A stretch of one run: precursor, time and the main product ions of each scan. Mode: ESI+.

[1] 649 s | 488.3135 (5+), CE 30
177.1120 = 9999
221.1385 = 5351
199.1249 = 3630
243.1517 = 2331
207.0653 = 1725
283.1749 = 1280
168.1064 = 1189
221.6396 = 1074
273.6772 = 1048
265.1642 = 1027
237.0751 = 961
251.6638 = 961
295.6906 = 938
175.0958 = 922
353.2171 = 798
371.2261 = 770
229.6511 = 738
314.8662 = 732

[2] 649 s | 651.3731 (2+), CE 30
193.0493 = 9999
237.0756 = 7572
133.0857 = 3608
149.0232 = 2307
651.3749 = 1820
110.0361 = 1665
642.8617 = 1295
177.1119 = 1139
281.1021 = 876
238.0788 = 648
221.1379 = 622
194.0528 = 616
1048.6455 = 605
325.1278 = 513
643.3638 = 481
369.1533 = 447
633.8549 = 413
251.6644 = 367

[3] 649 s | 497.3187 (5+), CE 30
177.1120 = 9999
221.1384 = 6738
199.1250 = 3877
243.1514 = 2959
251.6646 = 2844
265.1639 = 2264
229.6516 = 2081
285.5147 = 1932
283.1744 = 1572
207.6382 = 1484
270.8402 = 1437
273.6777 = 1396
295.6898 = 1286
591.3624 = 1174
327.2014 = 1172
317.7037 = 1138
462.2687 = 1007
221.6404 = 978

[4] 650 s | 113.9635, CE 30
68.1510 = 9999
97.4242 = 5893
63.1918 = 1069
101.7048 = 1019

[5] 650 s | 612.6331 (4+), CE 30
177.1120 = 9999
221.1384 = 5947
237.0758 = 3640
281.1020 = 3547
199.1251 = 3203
243.1516 = 2658
229.6518 = 2212
251.6646 = 2137
193.0494 = 1875
265.1646 = 1754
273.6780 = 1532
207.6386 = 1254
283.1748 = 1230
295.6913 = 1051
285.5160 = 970
270.8401 = 968
175.0962 = 962
300.1910 = 958

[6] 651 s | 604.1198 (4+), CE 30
177.1120 = 9999
221.1384 = 6181
199.1252 = 4340
243.1513 = 3017
265.1645 = 1778
168.1070 = 1263
283.1751 = 1234
175.0965 = 1128
229.6518 = 1095
327.2018 = 963
221.6402 = 933
199.6265 = 909
251.6646 = 832
190.1200 = 799
371.2269 = 686
207.6385 = 652
178.1152 = 606
353.2155 = 582

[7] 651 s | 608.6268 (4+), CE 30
177.1120 = 9999
221.1384 = 6205
199.1251 = 4065
243.1515 = 2690
265.1645 = 2175
193.0495 = 2118
251.6647 = 1683
524.2922 = 1632
229.6517 = 1450
281.1021 = 1396
175.0965 = 1354
168.1070 = 1256
283.1749 = 1129
300.1913 = 1114
325.1290 = 1102
237.0757 = 1075
273.6779 = 1070
369.1550 = 1006

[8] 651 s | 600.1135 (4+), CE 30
177.1120 = 9999
221.1384 = 5331
199.1251 = 4191
237.0759 = 2020
193.0494 = 2014
243.1514 = 1698
168.1068 = 1334
265.1645 = 1234
283.1748 = 1200
175.0963 = 1108
327.2022 = 1033
281.1018 = 879
190.1198 = 743
199.6267 = 743
221.6400 = 706
371.2271 = 688
178.1152 = 550
325.1279 = 537

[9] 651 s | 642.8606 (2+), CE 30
237.0757 = 9999
89.0597 = 3801
193.0493 = 3488
133.0857 = 3025
110.0361 = 1794
149.0233 = 1249
177.1119 = 1201
281.1016 = 902
238.0790 = 860
221.1382 = 659
1048.6470 = 590
325.1280 = 407
369.1548 = 395
131.0701 = 255
117.0908 = 250
199.1257 = 247
194.0525 = 221
243.1514 = 211

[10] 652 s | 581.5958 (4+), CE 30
177.1120 = 9999
221.1384 = 5048
199.1253 = 4528
243.1513 = 2208
168.1068 = 1847
175.0962 = 1570
265.1648 = 1407
283.1750 = 1323
190.1195 = 1117
327.2004 = 937
237.0748 = 904
219.1225 = 856
199.6269 = 854
191.0911 = 853
164.1045 = 848
228.1273 = 826
235.1177 = 770
206.1144 = 727

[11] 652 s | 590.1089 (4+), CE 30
177.1120 = 9999
221.1385 = 5517
199.1253 = 3130
193.0494 = 2452
175.0963 = 2040
243.1514 = 2008
281.1026 = 2007
237.0755 = 1971
325.1277 = 1709
369.1556 = 1638
265.1653 = 1570
251.6645 = 1564
229.6518 = 1416
168.1073 = 1338
283.1746 = 1235
235.1175 = 1206
327.2003 = 917
191.0914 = 864

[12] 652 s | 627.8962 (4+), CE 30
177.1120 = 9999
221.1383 = 5898
623.8916 = 4807
623.6409 = 3510
199.1252 = 3381
251.6645 = 2802
624.1420 = 2505
237.0757 = 2456
243.1515 = 2347
229.6517 = 2276
619.6345 = 2049
193.0495 = 1894
273.6779 = 1869
295.6910 = 1592
265.1642 = 1487
619.3863 = 1360
300.1908 = 1350
283.1747 = 1291

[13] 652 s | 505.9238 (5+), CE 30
207.0652 = 9999
177.1120 = 3232
489.2332 = 2347
221.1385 = 2040
199.1251 = 1313
243.1512 = 816
229.6517 = 616
265.1643 = 592
251.6646 = 547
270.8397 = 475
273.6774 = 435
283.1748 = 413
300.1906 = 410
285.5160 = 390
327.2020 = 382
295.6903 = 351
499.3148 = 350
317.7042 = 318

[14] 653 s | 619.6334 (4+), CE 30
177.1120 = 9999
221.1384 = 6684
199.1251 = 4428
237.0756 = 3232
243.1513 = 2910
193.0492 = 2790
229.6516 = 2035
251.6644 = 1949
265.1645 = 1899
207.6387 = 1490
285.5153 = 1363
273.6779 = 1308
283.1755 = 1221
175.0964 = 1206
616.1289 = 1030
270.8400 = 972
327.2021 = 940
300.1908 = 928

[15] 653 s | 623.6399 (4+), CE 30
177.1120 = 9999
221.1384 = 5795
199.1250 = 4465
243.1512 = 2944
229.6515 = 2610
251.6646 = 2333
265.1642 = 1947
273.6775 = 1689
283.1751 = 1330
295.6911 = 1277
270.8405 = 1133
285.5153 = 1082
207.6386 = 1051
300.1906 = 1020
221.6399 = 1014
175.0966 = 1004
309.1903 = 956
327.2011 = 918

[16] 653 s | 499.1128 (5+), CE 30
177.1120 = 9999
221.1383 = 4709
199.1251 = 4091
243.1517 = 2044
265.1656 = 1666
229.6519 = 1268
283.1747 = 1094
327.2014 = 1013
175.0963 = 985
270.8401 = 844
207.6384 = 831
251.6649 = 810
243.6527 = 803
221.6404 = 789
273.6772 = 664
353.2170 = 646
371.2275 = 619
199.6270 = 617

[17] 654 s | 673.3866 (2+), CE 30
237.0757 = 9999
193.0494 = 7118
133.0858 = 3618
673.3873 = 2085
149.0233 = 2014
110.0361 = 1943
177.1119 = 1172
664.8742 = 1028
281.1019 = 965
238.0791 = 847
1092.6742 = 646
665.3751 = 637
221.1385 = 570
325.1282 = 536
194.0528 = 490
369.1545 = 453
229.6515 = 388
251.6648 = 364

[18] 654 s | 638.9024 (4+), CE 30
177.1120 = 9999
221.1385 = 5424
634.8975 = 5019
199.1251 = 3520
634.6479 = 2524
635.1479 = 2446
229.6516 = 2276
243.1514 = 2191
251.6648 = 2163
273.6780 = 1893
638.9093 = 1797
630.6418 = 1638
265.1646 = 1561
207.6387 = 1337
635.3950 = 1194
283.1750 = 1158
630.3918 = 1110
270.8401 = 1099

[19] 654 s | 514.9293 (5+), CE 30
177.1120 = 9999
221.1384 = 5800
199.1252 = 3991
243.1514 = 2466
265.1645 = 1772
251.6648 = 1583
229.6518 = 1579
285.5157 = 1233
273.6773 = 1229
508.1204 = 1099
283.1749 = 1095
221.6400 = 1074
300.1908 = 1053
295.6913 = 940
327.2011 = 909
207.6384 = 866
270.8398 = 862
314.8669 = 853

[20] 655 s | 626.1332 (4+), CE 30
177.1120 = 9999
221.1384 = 6015
199.1253 = 3952
243.1515 = 2800
265.1646 = 2032
229.6517 = 1197
283.1749 = 1117
175.0965 = 1093
251.6646 = 980
327.2013 = 887
199.6272 = 746
221.6393 = 718
270.8393 = 658
353.2172 = 651
177.6133 = 641
190.1191 = 629
309.1914 = 586
273.6790 = 570

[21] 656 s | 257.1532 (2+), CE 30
85.0285 = 9999
162.1125 = 5468
88.0393 = 3784
147.5885 = 3086
154.5964 = 2990
60.0813 = 2934
95.0854 = 2925
81.0700 = 2712
168.6119 = 2573
69.0703 = 2527
161.6041 = 2193
67.0546 = 2087
55.0548 = 1813
144.1015 = 1410
107.0490 = 1406
109.1011 = 1360
105.0697 = 1343
426.2671 = 1052

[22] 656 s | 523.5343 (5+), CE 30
221.1384 = 9999
199.1252 = 6132
243.1514 = 3942
251.6646 = 2920
265.1647 = 2656
229.6518 = 2605
516.9241 = 2566
295.6910 = 2497
273.6781 = 2374
300.1913 = 2030
207.6387 = 2010
270.8401 = 1968
285.5154 = 1936
327.2020 = 1734
283.1750 = 1653
314.8668 = 1640
635.3895 = 1572
317.7045 = 1534

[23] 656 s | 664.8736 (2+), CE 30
237.0757 = 9999
133.0858 = 5615
193.0495 = 4331
110.0361 = 2651
281.1020 = 2331
177.1121 = 2049
149.0232 = 1628
221.1383 = 992
238.0790 = 863
325.1282 = 626
1092.6766 = 593
117.0908 = 585
229.6519 = 531
243.1509 = 516
102.0675 = 512
369.1551 = 474
199.1250 = 461
131.0701 = 428

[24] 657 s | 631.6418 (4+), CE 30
177.1120 = 9999
221.1384 = 5585
627.3858 = 4314
631.6422 = 3193
199.1253 = 2981
627.1359 = 2942
627.6361 = 2445
243.1515 = 2130
251.6647 = 2106
229.6517 = 2087
175.0960 = 1554
265.1648 = 1321
283.1751 = 1310
273.6778 = 1302
623.1299 = 1243
777.4760 = 1230
207.6388 = 1177
236.6417 = 1021

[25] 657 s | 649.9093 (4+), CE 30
221.1384 = 9999
645.9050 = 9315
237.0758 = 6161
645.6541 = 5722
199.1251 = 5624
646.1541 = 4943
251.6644 = 4570
193.0495 = 4375
641.6477 = 4331
243.1515 = 4255
649.9116 = 4108
229.6517 = 3989
273.6778 = 3606
646.4061 = 2685
265.1645 = 2654
295.6909 = 2602
207.6385 = 2556
787.4940 = 2469

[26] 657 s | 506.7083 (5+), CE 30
177.1121 = 9999
221.1384 = 4250
199.1252 = 3825
207.0653 = 3152
243.1514 = 1559
283.1756 = 1223
265.1642 = 1019
199.6268 = 969
327.2017 = 893
175.0970 = 867
190.1199 = 751
371.2282 = 684
221.6398 = 676
178.1156 = 659
415.2534 = 649
177.6144 = 633
489.2335 = 584
459.2825 = 496

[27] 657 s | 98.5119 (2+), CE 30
81.0700 = 9999
68.1624 = 7363
79.0544 = 3925
55.0547 = 2098
57.9353 = 1956
113.9636 = 1903
71.0494 = 1768
72.9375 = 1531
91.6153 = 1049
87.0038 = 924
150.3945 = 897
70.0654 = 865
116.9942 = 863
53.0391 = 832
52.9337 = 830
96.3112 = 822
131.9736 = 769
163.4755 = 767

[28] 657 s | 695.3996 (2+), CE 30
237.0756 = 9999
193.0493 = 6938
133.0857 = 3349
695.4003 = 2812
149.0232 = 2151
110.0361 = 1789
686.8873 = 1197
177.1119 = 1149
281.1017 = 1026
238.0791 = 821
687.3890 = 768
1136.7008 = 738
325.1281 = 600
369.1542 = 544
221.1384 = 521
677.8830 = 484
194.0528 = 434
229.6518 = 407

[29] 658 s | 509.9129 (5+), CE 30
177.1120 = 9999
221.1385 = 5146
199.1250 = 4021
243.1509 = 1848
265.1641 = 1359
283.1744 = 1301
175.0959 = 1201
221.6399 = 1058
251.6652 = 986
327.2012 = 948
243.6527 = 914
371.2292 = 897
190.1196 = 841
178.1153 = 759
199.6267 = 726
415.2542 = 666
353.2173 = 627
177.6135 = 563

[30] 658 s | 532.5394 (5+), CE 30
221.1384 = 9999
199.1251 = 6767
243.1514 = 4624
229.6517 = 2937
525.7305 = 2922
251.6646 = 2424
265.1646 = 2210
525.5293 = 2182
525.9299 = 1927
283.1746 = 1925
300.1911 = 1838
270.8402 = 1725
207.6382 = 1689
273.6774 = 1684
295.6910 = 1647
285.5158 = 1588
314.8664 = 1543
317.7041 = 1517

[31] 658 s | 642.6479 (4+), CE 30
177.1120 = 9999
221.1384 = 5151
237.0758 = 4641
638.3930 = 4277
642.6487 = 3408
199.1252 = 3276
193.0493 = 3027
229.6519 = 2464
638.1441 = 2346
251.6645 = 2099
638.6415 = 1996
281.1017 = 1919
325.1282 = 1815
243.1518 = 1692
283.1742 = 1388
369.1545 = 1377
273.6781 = 1294
634.1385 = 1285

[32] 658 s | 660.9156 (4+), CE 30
656.9105 = 9999
221.1384 = 9149
656.6610 = 7109
657.1608 = 6767
199.1252 = 5307
243.1512 = 4126
229.6516 = 4045
251.6647 = 3823
652.6554 = 3427
657.4116 = 3198
273.6775 = 3156
265.1649 = 2435
207.6387 = 2311
285.5156 = 2223
652.4078 = 2198
295.6912 = 2162
300.1908 = 1980
291.1906 = 1966

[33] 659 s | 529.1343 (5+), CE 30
221.1385 = 9999
199.1252 = 6371
243.1513 = 4389
229.6519 = 3337
251.6646 = 3059
265.1646 = 3000
285.5148 = 2152
207.6384 = 2077
273.6777 = 2070
283.1748 = 1857
256.1648 = 1744
270.8398 = 1610
221.6405 = 1557
300.1913 = 1550
190.1199 = 1411
199.6271 = 1352
295.6914 = 1244
327.2005 = 1243

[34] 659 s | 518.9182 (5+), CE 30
221.1384 = 9999
199.1252 = 8036
243.1515 = 3740
265.1646 = 2441
283.1753 = 2118
190.1197 = 1736
221.6400 = 1670
327.2011 = 1658
371.2271 = 1225
199.6271 = 1213
229.6518 = 1144
309.1912 = 1029
353.2173 = 927
415.2521 = 922
299.0621 = 882
251.6650 = 849
207.0656 = 843
178.1151 = 835

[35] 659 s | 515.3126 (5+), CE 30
177.1121 = 9999
221.1385 = 5161
199.1252 = 4406
243.1516 = 1871
265.1649 = 1371
283.1752 = 1371
327.2015 = 1246
190.1199 = 1050
221.6405 = 1041
177.6138 = 973
371.2285 = 825
178.1153 = 787
199.6270 = 773
415.2545 = 708
309.1900 = 593
459.2781 = 539
503.3063 = 457
547.3326 = 455

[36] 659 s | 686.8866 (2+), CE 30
237.0757 = 9999
193.0494 = 3789
133.0858 = 3117
110.0361 = 2163
149.0233 = 1482
177.1119 = 1324
281.1019 = 1218
221.1384 = 776
238.0791 = 738
1136.6998 = 604
369.1531 = 467
325.1280 = 466
243.1519 = 291
229.6515 = 278
199.1250 = 276
413.1795 = 264
117.0909 = 245
176.0753 = 236

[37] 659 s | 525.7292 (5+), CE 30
221.1385 = 9999
199.1251 = 6381
243.1512 = 3791
229.6519 = 3025
265.1644 = 2944
251.6647 = 2502
273.6777 = 2265
283.1749 = 2077
207.6388 = 1897
270.8412 = 1631
327.2009 = 1555
243.6538 = 1236
371.2277 = 1099
353.2162 = 1081
199.6263 = 1066
221.6403 = 1057
309.1912 = 1046
190.1198 = 1028

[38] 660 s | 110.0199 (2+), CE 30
68.2719 = 9999
68.2678 = 4743
97.4218 = 4689
97.4282 = 4582
54.8910 = 2064
200.3250 = 1940
73.4867 = 1878

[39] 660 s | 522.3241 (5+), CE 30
221.1382 = 9999
199.1249 = 7045
243.1513 = 5405
265.1645 = 2903
283.1754 = 2546
251.6648 = 2276
229.6517 = 2014
273.6763 = 1756
327.2001 = 1665
270.8391 = 1658
199.6271 = 1583
285.5154 = 1286
243.6523 = 1238
212.1330 = 1227
295.6900 = 1194
309.1897 = 1176
353.2163 = 1166
221.6400 = 1164

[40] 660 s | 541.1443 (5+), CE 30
221.1383 = 9999
199.1250 = 6010
534.5343 = 3557
243.1512 = 3437
251.6647 = 2680
229.6518 = 2612
265.1643 = 2300
534.7355 = 2268
207.6387 = 2232
273.6779 = 2049
534.3336 = 1997
285.5154 = 1910
283.1748 = 1881
300.1901 = 1870
314.8661 = 1747
295.6907 = 1681
317.7051 = 1676
221.6399 = 1664

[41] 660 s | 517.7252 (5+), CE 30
221.1383 = 9999
199.1251 = 7719
243.1513 = 5004
265.1649 = 2590
283.1758 = 2495
251.6645 = 2253
300.1915 = 2184
235.1174 = 2148
229.6518 = 2048
237.0759 = 2031
327.2014 = 1787
221.6401 = 1764
219.1223 = 1578
207.6380 = 1514
295.6909 = 1461
178.1155 = 1372
280.6669 = 1354
199.6269 = 1308

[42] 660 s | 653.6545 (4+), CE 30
221.1384 = 9999
653.6546 = 9711
649.3994 = 9071
649.1489 = 6025
199.1251 = 5976
649.6474 = 5092
229.6516 = 3906
243.1512 = 3383
251.6647 = 3288
645.1433 = 3200
649.8975 = 2690
273.6775 = 2531
283.1748 = 2409
265.1644 = 2263
644.8974 = 1969
235.1178 = 1787
806.8303 = 1704
327.2004 = 1650

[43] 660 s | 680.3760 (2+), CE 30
237.0755 = 9999
193.0493 = 6479
133.0857 = 3847
680.3787 = 3469
103.0388 = 3191
149.0232 = 2319
110.0361 = 2223
281.1018 = 1676
177.1120 = 1413
238.0788 = 793
671.8632 = 760
1106.6481 = 665
325.1283 = 646
131.0700 = 552
369.1554 = 519
662.8561 = 509
147.0649 = 505
117.0910 = 457

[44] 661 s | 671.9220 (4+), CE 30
667.9172 = 9999
237.0756 = 9540
221.1385 = 7870
667.6682 = 5551
193.0494 = 5268
199.1249 = 4831
668.1671 = 4814
671.9250 = 4787
668.4185 = 3183
229.6518 = 3120
273.6776 = 2846
251.6646 = 2822
243.1511 = 2376
295.6907 = 2121
663.6609 = 2112
265.1640 = 2081
281.1018 = 1993
207.6389 = 1966

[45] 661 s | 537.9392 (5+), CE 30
221.1384 = 9999
199.1250 = 5908
243.1510 = 3623
251.6644 = 2695
265.1647 = 2622
229.6519 = 2436
273.6779 = 2160
283.1746 = 2065
285.5153 = 1950
300.1907 = 1948
270.8401 = 1749
295.6902 = 1699
353.2158 = 1413
317.7041 = 1368
221.6399 = 1352
327.2007 = 1327
190.1196 = 1284
207.6383 = 1248

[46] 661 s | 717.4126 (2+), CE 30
237.0755 = 9999
193.0492 = 4511
133.0857 = 3117
717.4134 = 2744
110.0360 = 2033
149.0232 = 1592
177.1118 = 1111
281.1018 = 1064
708.8997 = 967
238.0788 = 874
709.4016 = 602
1180.7245 = 587
369.1540 = 579
325.1279 = 529
221.1381 = 478
699.8961 = 422
229.6517 = 388
251.6644 = 362

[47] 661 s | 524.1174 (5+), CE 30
221.1383 = 9999
199.1249 = 7538
243.1511 = 3286
283.1747 = 2944
265.1641 = 2719
327.2009 = 2600
190.1195 = 2136
221.6400 = 1825
371.2256 = 1413
415.2523 = 1355
199.6268 = 1290
309.1915 = 1249
243.6517 = 1185
239.1486 = 1087
229.6515 = 971
459.2790 = 962
503.3069 = 899
353.2160 = 862

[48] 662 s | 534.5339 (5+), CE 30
221.1384 = 9999
199.1250 = 6420
243.1512 = 4152
207.0651 = 3969
265.1644 = 3188
229.6523 = 2563
208.0690 = 2534
251.6641 = 2400
283.1742 = 2195
190.1195 = 2145
528.3240 = 2114
221.6405 = 2024
207.6381 = 1925
273.6779 = 1802
270.8406 = 1667
199.6269 = 1640
327.2014 = 1597
528.5238 = 1406

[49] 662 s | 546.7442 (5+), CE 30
221.1383 = 9999
199.1251 = 5483
243.1511 = 3327
251.6646 = 3159
229.6517 = 3081
265.1642 = 2856
273.6776 = 2759
270.8401 = 2573
295.6914 = 2265
207.6388 = 1963
283.1749 = 1905
256.1641 = 1726
221.6393 = 1457
300.1903 = 1413
353.2183 = 1402
317.7051 = 1283
285.5168 = 1224
190.1200 = 1215

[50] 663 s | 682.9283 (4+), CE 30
678.9245 = 9999
221.1385 = 7944
199.1249 = 5278
679.1741 = 5024
678.6742 = 4370
251.6643 = 3764
682.9381 = 3581
229.6516 = 3305
243.1512 = 2903
674.6672 = 2861
273.6773 = 2477
679.4209 = 2414
283.1746 = 2084
270.8398 = 2029
295.6903 = 2004
265.1648 = 1974
207.6387 = 1828
317.7042 = 1774

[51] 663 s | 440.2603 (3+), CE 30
110.0361 = 9999
133.0857 = 3371
273.1331 = 1987
325.1280 = 1976
281.1020 = 1703
193.0493 = 1638
369.1537 = 1611
295.1463 = 1341
251.1199 = 1267
177.1118 = 1131
149.0234 = 1087
237.0758 = 1086
110.5377 = 1078
176.0755 = 1074
413.1795 = 861
229.1067 = 636
273.6344 = 598
221.1398 = 562

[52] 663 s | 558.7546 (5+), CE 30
221.1383 = 9999
199.1250 = 6498
552.1450 = 3288
243.1515 = 3152
229.6514 = 2429
265.1644 = 2232
251.6647 = 2063
555.5507 = 1982
273.6780 = 1854
285.5154 = 1777
551.9455 = 1731
207.6384 = 1587
283.1746 = 1575
552.3458 = 1526
295.6908 = 1522
317.7035 = 1434
635.3848 = 1417
270.8395 = 1361

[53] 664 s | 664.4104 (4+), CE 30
237.0756 = 9999
221.1383 = 8513
281.1017 = 7986
193.0493 = 6869
660.4056 = 6608
664.4117 = 5542
199.1248 = 4959
660.6536 = 4528
660.1544 = 4349
325.1280 = 4247
243.1510 = 3509
369.1549 = 2574
229.6516 = 2502
251.6651 = 2408
207.6387 = 2268
656.1470 = 2203
265.1647 = 2137
283.1749 = 2125

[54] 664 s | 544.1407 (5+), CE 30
221.1382 = 9999
199.1250 = 6508
243.1511 = 3391
265.1642 = 2403
229.6518 = 2339
283.1746 = 2228
251.6653 = 1893
207.6387 = 1666
273.6779 = 1597
327.2013 = 1459
190.1198 = 1396
540.7366 = 1349
309.1898 = 1284
537.3333 = 1283
221.6401 = 1272
199.6267 = 1256
285.5152 = 1185
537.1332 = 1117

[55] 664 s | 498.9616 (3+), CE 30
193.0492 = 9999
237.0755 = 9057
133.0856 = 4660
149.0232 = 3391
177.1119 = 2051
110.0361 = 1478
238.0788 = 984
194.0526 = 924
221.1382 = 836
739.4268 = 737
199.1245 = 669
612.8812 = 663
643.4039 = 630
281.1017 = 575
739.9258 = 523
634.8936 = 515
621.3946 = 514
229.6518 = 487

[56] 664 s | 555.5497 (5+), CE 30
221.1382 = 9999
199.1250 = 6264
243.1512 = 4538
229.6514 = 3198
251.6646 = 2839
265.1645 = 2666
283.1747 = 2186
207.6383 = 2058
273.6776 = 1958
300.1910 = 1826
285.5154 = 1737
270.8396 = 1556
309.1917 = 1543
221.6400 = 1520
199.6273 = 1483
295.6905 = 1433
327.2006 = 1423
317.7041 = 1233

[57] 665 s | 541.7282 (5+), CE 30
221.1382 = 9999
199.1249 = 7880
243.1511 = 3955
265.1641 = 2529
283.1747 = 1940
327.2010 = 1666
199.6267 = 1407
190.1192 = 1279
415.2527 = 1200
371.2269 = 1163
221.6402 = 1105
219.1229 = 1043
309.1900 = 937
229.6515 = 877
243.6529 = 862
459.2791 = 838
239.1484 = 750
222.1414 = 735

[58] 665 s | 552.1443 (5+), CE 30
221.1382 = 9999
199.1251 = 6142
243.1514 = 4411
265.1646 = 3374
229.6514 = 2873
207.6383 = 2685
251.6643 = 2486
283.1747 = 2029
300.1904 = 1927
273.6774 = 1915
270.8397 = 1900
327.2009 = 1688
285.5161 = 1595
221.6403 = 1584
190.1194 = 1525
199.6268 = 1369
353.2165 = 1363
295.6915 = 1261

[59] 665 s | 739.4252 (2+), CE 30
237.0755 = 9999
193.0492 = 3942
739.4265 = 3178
133.0856 = 3156
110.0360 = 1982
149.0232 = 1506
281.1016 = 1332
177.1118 = 1120
730.9122 = 1019
238.0789 = 945
1224.7488 = 639
731.4147 = 594
369.1542 = 575
325.1281 = 553
721.9074 = 464
221.1382 = 420
229.6516 = 326
1225.7551 = 305

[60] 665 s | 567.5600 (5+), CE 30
221.1382 = 9999
199.1250 = 6611
243.1513 = 4174
560.9509 = 4084
564.3566 = 3213
229.6516 = 3073
251.6642 = 2878
564.5566 = 2702
265.1645 = 2575
560.7512 = 2505
273.6777 = 2232
561.1513 = 2193
283.1749 = 2062
285.5148 = 1985
317.7039 = 1886
207.6386 = 1877
300.1906 = 1836
295.6915 = 1651

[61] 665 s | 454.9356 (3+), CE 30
110.0360 = 9999
133.0857 = 3906
193.0494 = 2157
281.1017 = 2135
325.1278 = 2031
369.1537 = 1523
177.1118 = 1372
273.1326 = 1307
110.5378 = 1254
149.0231 = 1197
295.1461 = 1176
237.0755 = 1144
191.1791 = 1117
251.1198 = 1099
176.0753 = 986
201.1638 = 945
413.1803 = 894
317.1593 = 696

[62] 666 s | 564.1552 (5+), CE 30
221.1383 = 9999
207.0651 = 9032
199.1250 = 6825
243.1510 = 5107
251.6645 = 3349
229.6514 = 3144
265.1645 = 2778
273.6772 = 2289
285.5152 = 2215
283.1741 = 2008
207.6385 = 1846
270.8401 = 1802
295.6908 = 1747
314.8669 = 1593
221.6401 = 1581
300.1918 = 1562
256.1640 = 1522
317.7043 = 1460

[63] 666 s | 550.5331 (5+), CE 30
221.1382 = 9999
199.1250 = 7939
243.1511 = 3889
283.1749 = 2372
265.1641 = 2147
327.2008 = 1926
207.0648 = 1874
199.6268 = 1741
371.2281 = 1587
221.6400 = 1582
190.1200 = 1528
459.2797 = 1244
309.1904 = 1221
415.2542 = 1115
219.1226 = 1025
239.1493 = 942
243.6533 = 839
503.3067 = 811

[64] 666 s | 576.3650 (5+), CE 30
221.1383 = 9999
199.1251 = 7182
573.1611 = 3881
243.1510 = 3786
569.7560 = 3408
229.6516 = 3322
265.1642 = 3086
569.9562 = 2934
251.6644 = 2766
295.6912 = 2226
273.6770 = 2219
572.9628 = 2148
207.6385 = 1964
317.7041 = 1922
573.3613 = 1877
221.6400 = 1815
283.1741 = 1808
300.1913 = 1741

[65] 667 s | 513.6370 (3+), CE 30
237.0756 = 9999
193.0493 = 8178
133.0857 = 4448
149.0232 = 2810
177.1119 = 1880
110.0361 = 1703
238.0789 = 1139
221.1382 = 1012
634.8924 = 696
194.0529 = 695
643.4065 = 645
199.1250 = 586
665.4203 = 580
761.4417 = 576
281.1019 = 576
635.3917 = 547
643.9077 = 523
229.6513 = 442

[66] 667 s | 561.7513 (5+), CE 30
221.1382 = 9999
199.1249 = 5371
243.1512 = 5112
229.6517 = 2824
265.1645 = 2734
283.1746 = 2434
251.6644 = 2307
554.9423 = 2297
558.3457 = 2269
555.1423 = 2132
558.1497 = 2082
207.6386 = 1894
273.6779 = 1712
327.2014 = 1626
221.6400 = 1553
353.2171 = 1496
309.1902 = 1437
558.5460 = 1437

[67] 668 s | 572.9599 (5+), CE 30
221.1384 = 9999
199.1251 = 5732
243.1513 = 4272
229.6517 = 3293
251.6646 = 3088
270.8399 = 2373
265.1642 = 2370
273.6783 = 1891
221.6401 = 1844
309.1917 = 1717
295.6915 = 1698
207.6388 = 1697
283.1745 = 1623
199.6267 = 1504
256.1644 = 1398
353.2167 = 1345
317.7047 = 1300
327.2010 = 1282

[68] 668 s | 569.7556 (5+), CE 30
221.1384 = 9999
199.1251 = 6523
243.1514 = 4382
265.1647 = 3088
229.6516 = 2702
251.6641 = 2163
270.8396 = 1918
273.6775 = 1874
207.6387 = 1686
283.1744 = 1681
285.5152 = 1639
221.6402 = 1592
309.1912 = 1570
327.2015 = 1490
295.6900 = 1362
256.1641 = 1227
219.1219 = 1167
300.1908 = 1155

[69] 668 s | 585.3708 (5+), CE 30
221.1384 = 9999
578.5616 = 4299
581.9659 = 3791
582.1668 = 3586
243.1512 = 3254
578.7612 = 3169
578.3624 = 2846
251.6648 = 2727
229.6518 = 2627
581.7669 = 2461
265.1640 = 2141
273.6779 = 2003
283.1751 = 1861
295.6915 = 1712
221.6397 = 1704
285.5155 = 1501
300.1913 = 1449
582.3687 = 1433

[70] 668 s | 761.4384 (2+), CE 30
237.0756 = 9999
193.0493 = 4480
761.4403 = 3877
133.0857 = 3603
110.0361 = 2597
281.1018 = 2425
149.0233 = 1786
177.1120 = 1299
752.9266 = 1062
238.0788 = 892
753.4287 = 738
325.1282 = 680
369.1540 = 655
1268.7758 = 529
229.6516 = 494
221.1382 = 450
743.9189 = 417
251.6639 = 336

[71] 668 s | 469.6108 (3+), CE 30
110.0361 = 9999
133.0857 = 3757
281.1019 = 2057
193.0493 = 1915
325.1282 = 1721
177.1120 = 1584
369.1541 = 1337
149.0232 = 1199
295.1466 = 1140
110.5378 = 1110
237.0758 = 1084
273.1332 = 1030
176.0754 = 876
317.1598 = 859
413.1805 = 751
251.1197 = 630
198.0885 = 616
221.1384 = 607

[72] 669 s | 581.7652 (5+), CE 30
221.1383 = 9999
243.1513 = 3982
251.6647 = 2842
229.6518 = 2646
265.1646 = 2319
270.8393 = 1986
273.6775 = 1914
283.1741 = 1627
295.6908 = 1610
207.6383 = 1609
317.7036 = 1550
300.1918 = 1431
285.5161 = 1411
221.6404 = 1286
327.2013 = 1285
256.1639 = 1210
314.8658 = 1207
309.1918 = 1170

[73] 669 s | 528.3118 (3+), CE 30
237.0756 = 9999
193.0493 = 9984
133.0857 = 5122
149.0233 = 3462
177.1120 = 2367
110.0361 = 1860
238.0790 = 1124
221.1384 = 1042
194.0527 = 911
665.4189 = 756
281.1017 = 630
124.0805 = 627
199.1249 = 599
687.4310 = 589
131.0701 = 567
117.0545 = 551
656.9056 = 522
251.6643 = 515

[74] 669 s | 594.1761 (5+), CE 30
207.0652 = 9999
221.1384 = 4553
590.7729 = 2798
577.2857 = 2480
587.3670 = 2197
590.9719 = 1837
587.1673 = 1666
587.5672 = 1560
243.1513 = 1537
590.5714 = 1501
251.6646 = 1500
229.6517 = 1094
265.1642 = 1094
587.7684 = 994
273.6776 = 987
317.7039 = 876
295.6909 = 863
221.6400 = 823

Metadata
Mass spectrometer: Thermo Scientific Q Exactive Plus
